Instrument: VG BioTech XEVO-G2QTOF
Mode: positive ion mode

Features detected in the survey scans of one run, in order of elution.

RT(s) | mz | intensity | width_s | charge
272 | 191.143 | 2.8e2 | 2 | -
273 | 209.152 | 3.8e2 | 1 | -
273 | 335.059 | 2.7e2 | 3 | -
274 | 207.137 | 3.6e2 | 4 | -
274 | 112.018 | 2.9e2 | 1 | -
274 | 165.131 | 2.7e2 | 1 | -
274 | 199.988 | 3.9e2 | 2 | -
274 | 176.113 | 2.9e2 | 1 | -
274 | 425.151 | 2.8e2 | 1 | -
274 | 165.126 | 2.7e2 | 0 | -
275 | 128.951 | 3.7e2 | 3 | -
275 | 207.064 | 5.0e2 | 2 | -
275 | 487.124 | 2.9e2 | 2 | -
275 | 209.154 | 2.8e2 | 1 | -
276 | 154.991 | 2.8e2 | 1 | -
276 | 236.168 | 2.9e2 | 1 | -
276 | 335.060 | 3.6e2 | 2 | -
277 | 207.105 | 2.8e2 | 1 | -
278 | 647.131 | 4.9e2 | 1 | -
278 | 416.260 | 2.6e2 | 1 | -
278 | 159.966 | 2.6e2 | 1 | -
278 | 236.168 | 3.2e2 | 2 | -
278 | 388.161 | 6.0e2 | 1 | -
278 | 409.089 | 4.1e2 | 1 | -
278 | 207.063 | 3.5e2 | 1 | -
278 | 647.125 | 6.0e2 | 7 | -
278 | 231.052 | 3.1e2 | 1 | -
278 | 182.986 | 4.5e2 | 2 | -
278 | 127.041 | 3.1e2 | 0 | -
279 | 179.108 | 3.0e2 | 1 | -
279 | 388.169 | 2.8e2 | 1 | -
279 | 141.958 | 3.2e2 | 1 | -
279 | 137.096 | 2.9e2 | 1 | -
279 | 154.991 | 2.6e2 | 3 | -
279 | 502.168 | 5.6e2 | 2 | -
279 | 502.174 | 4.8e2 | 2 | 1
279 | 207.103 | 3.7e2 | 1 | -
279 | 199.986 | 2.8e2 | 1 | -
280 | 149.046 | 2.9e2 | 1 | -
280 | 592.173 | 2.6e2 | 1 | -
280 | 133.104 | 2.9e2 | 1 | -
280 | 576.188 | 4.3e2 | 2 | 1
280 | 199.990 | 3.2e2 | 1 | -
280 | 141.958 | 4.1e2 | 1 | -
280 | 161.097 | 2.9e2 | 3 | -
280 | 576.180 | 6.3e2 | 3 | -
280 | 130.968 | 5.1e2 | 1 | -
280 | 124.112 | 2.7e2 | 1 | -
281 | 437.063 | 2.6e2 | 1 | -
281 | 384.150 | 3.1e2 | 2 | -
281 | 182.983 | 3.8e2 | 1 | -
281 | 541.191 | 3.4e2 | 3 | -
281 | 207.066 | 6.1e2 | 4 | -
281 | 154.988 | 2.7e2 | 2 | -
282 | 236.171 | 2.8e2 | 1 | -
282 | 222.095 | 3.3e2 | 1 | -
282 | 128.950 | 2.7e2 | 2 | -
282 | 158.003 | 5.2e2 | 1 | -
282 | 158.006 | 4.5e2 | 1 | -
282 | 192.067 | 3.5e2 | 2 | -
282 | 169.974 | 2.7e2 | 1 | -
282 | 662.286 | 2.6e2 | 2 | -
283 | 207.062 | 5.0e2 | 1 | -
283 | 207.143 | 3.3e2 | 0 | -
283 | 154.993 | 3.6e2 | 1 | -
283 | 111.523 | 3.0e2 | 1 | -
283 | 186.953 | 4.4e2 | 1 | -
283 | 169.977 | 2.9e2 | 2 | -
283 | 171.996 | 2.7e2 | 1 | -
283 | 128.952 | 3.4e2 | 1 | -
283 | 141.957 | 2.9e2 | 1 | -
284 | 236.165 | 2.8e2 | 0 | -
284 | 154.990 | 3.3e2 | 1 | -
284 | 236.169 | 2.6e2 | 0 | -
284 | 279.095 | 2.8e2 | 2 | -
285 | 205.124 | 3.3e2 | 1 | -
285 | 182.986 | 3.6e2 | 5 | -
285 | 207.063 | 3.1e2 | 1 | -
285 | 112.017 | 4.3e2 | 0 | -
285 | 205.123 | 3.7e2 | 1 | -
286 | 575.173 | 3.2e2 | 1 | -
286 | 171.150 | 2.7e2 | 3 | -
286 | 207.068 | 4.6e2 | 1 | -
286 | 128.951 | 3.6e2 | 3 | -
286 | 154.988 | 3.0e2 | 1 | -
286 | 159.964 | 3.0e2 | 1 | -
286 | 236.166 | 4.1e2 | 1 | -
287 | 647.126 | 4.2e2 | 3 | -
287 | 158.003 | 4.4e2 | 1 | -
287 | 141.960 | 4.5e2 | 1 | -
287 | 159.966 | 3.7e2 | 1 | -
288 | 171.994 | 3.3e2 | 2 | -
288 | 112.017 | 4.8e2 | 1 | -
288 | 169.978 | 2.7e2 | 1 | -
288 | 158.003 | 4.4e2 | 1 | -
288 | 159.966 | 3.3e2 | 1 | -
289 | 130.967 | 5.9e2 | 7 | -
289 | 182.985 | 3.4e2 | 2 | -
289 | 207.067 | 3.0e2 | 2 | -
289 | 209.154 | 3.6e2 | 2 | -
290 | 236.166 | 3.5e2 | 1 | -
290 | 130.009 | 2.6e2 | 0 | -
291 | 141.959 | 5.3e2 | 3 | -
291 | 171.993 | 3.1e2 | 1 | -
291 | 154.991 | 3.5e2 | 1 | -
291 | 647.136 | 3.0e2 | 2 | 1
291 | 112.018 | 4.5e2 | 5 | -
291 | 113.964 | 2.8e2 | 1 | -
292 | 199.989 | 2.6e2 | 1 | -
292 | 171.151 | 2.8e2 | 1 | -
292 | 154.990 | 2.8e2 | 1 | -
292 | 647.123 | 3.4e2 | 3 | -
292 | 199.987 | 3.1e2 | 1 | -
292 | 191.144 | 3.1e2 | 1 | -
292 | 171.993 | 2.8e2 | 2 | -
293 | 182.985 | 4.1e2 | 4 | -
293 | 207.066 | 2.7e2 | 0 | -
294 | 128.951 | 3.9e2 | 3 | -
294 | 236.169 | 3.4e2 | 4 | -
295 | 207.067 | 3.4e2 | 1 | -
295 | 191.144 | 2.6e2 | 1 | -
295 | 649.292 | 2.6e2 | 2 | -
295 | 182.988 | 2.9e2 | 1 | -
295 | 169.978 | 2.9e2 | 4 | -
295 | 199.988 | 3.2e2 | 3 | -
295 | 141.958 | 3.9e2 | 2 | -
295 | 793.339 | 3.8e2 | 1 | -
296 | 112.018 | 5.2e2 | 2 | -
296 | 159.965 | 2.9e2 | 1 | -
296 | 809.324 | 5.1e2 | 3 | 1
296 | 207.065 | 6.0e2 | 2 | -
296 | 317.051 | 2.9e2 | 2 | -
296 | 335.062 | 3.9e2 | 3 | -
296 | 171.150 | 3.9e2 | 1 | -
296 | 747.327 | 3.6e2 | 1 | -
296 | 794.331 | 3.2e2 | 2 | -
297 | 191.144 | 5.5e2 | 3 | -
297 | 130.007 | 2.9e2 | 1 | -
297 | 112.020 | 4.2e2 | 0 | -
297 | 351.106 | 2.8e2 | 1 | -
298 | 809.313 | 2.7e2 | 1 | -
298 | 182.985 | 4.6e2 | 1 | -
298 | 209.154 | 6.0e2 | 1 | -
298 | 171.993 | 3.5e2 | 1 | -
298 | 141.959 | 3.2e2 | 4 | -
298 | 457.206 | 4.9e2 | 2 | -
298 | 154.991 | 3.5e2 | 2 | -
298 | 128.950 | 2.8e2 | 7 | -
298 | 317.049 | 2.6e2 | 1 | -
299 | 209.156 | 4.5e2 | 1 | -
299 | 236.168 | 3.1e2 | 2 | -
299 | 191.142 | 3.0e2 | 1 | -
299 | 113.963 | 4.0e2 | 1 | -
299 | 236.170 | 3.5e2 | 1 | -
300 | 184.991 | 2.7e2 | 1 | -
300 | 158.004 | 4.7e2 | 1 | -
300 | 209.152 | 3.0e2 | 1 | -
300 | 141.960 | 4.5e2 | 2 | -
300 | 182.986 | 4.0e2 | 3 | -
301 | 199.988 | 4.9e2 | 1 | -
301 | 171.997 | 2.7e2 | 1 | -
301 | 171.993 | 3.7e2 | 3 | -
301 | 112.018 | 6.0e2 | 6 | -
301 | 159.962 | 2.9e2 | 1 | -
301 | 457.217 | 3.1e2 | 1 | -
302 | 182.983 | 3.5e2 | 1 | -
302 | 169.978 | 3.1e2 | 4 | -
302 | 335.065 | 3.0e2 | 2 | -
302 | 133.101 | 2.7e2 | 2 | -
302 | 421.186 | 2.6e2 | 1 | -
302 | 209.156 | 4.1e2 | 1 | -
302 | 133.102 | 3.4e2 | 1 | -
302 | 207.160 | 6.2e2 | 3 | -
303 | 647.133 | 2.6e2 | 1 | -
303 | 736.316 | 3.0e2 | 1 | -
303 | 209.154 | 3.1e2 | 1 | -
303 | 154.991 | 3.6e2 | 2 | -
303 | 158.003 | 4.9e2 | 1 | -
304 | 439.194 | 4.1e2 | 1 | -
304 | 199.990 | 3.3e2 | 3 | -
304 | 457.205 | 2.7e2 | 1 | -
304 | 159.963 | 3.0e2 | 1 | -
304 | 169.980 | 2.9e2 | 0 | -
305 | 199.986 | 4.3e2 | 1 | -
305 | 207.066 | 3.3e2 | 2 | -
305 | 158.004 | 3.4e2 | 1 | -
305 | 141.959 | 5.2e2 | 1 | -
305 | 207.158 | 2.8e2 | 1 | -
305 | 573.274 | 3.5e2 | 1 | -
306 | 225.146 | 4.7e2 | 1 | -
306 | 169.976 | 2.6e2 | 2 | -
306 | 647.120 | 2.7e2 | 2 | -
306 | 141.962 | 4.4e2 | 0 | -
306 | 575.283 | 2.8e2 | 3 | -
306 | 636.276 | 3.1e2 | 3 | -
307 | 620.293 | 4.0e2 | 2 | -
307 | 171.993 | 2.9e2 | 4 | -
307 | 225.147 | 4.4e2 | 2 | -
308 | 169.975 | 2.9e2 | 2 | -
308 | 158.002 | 4.7e2 | 3 | -
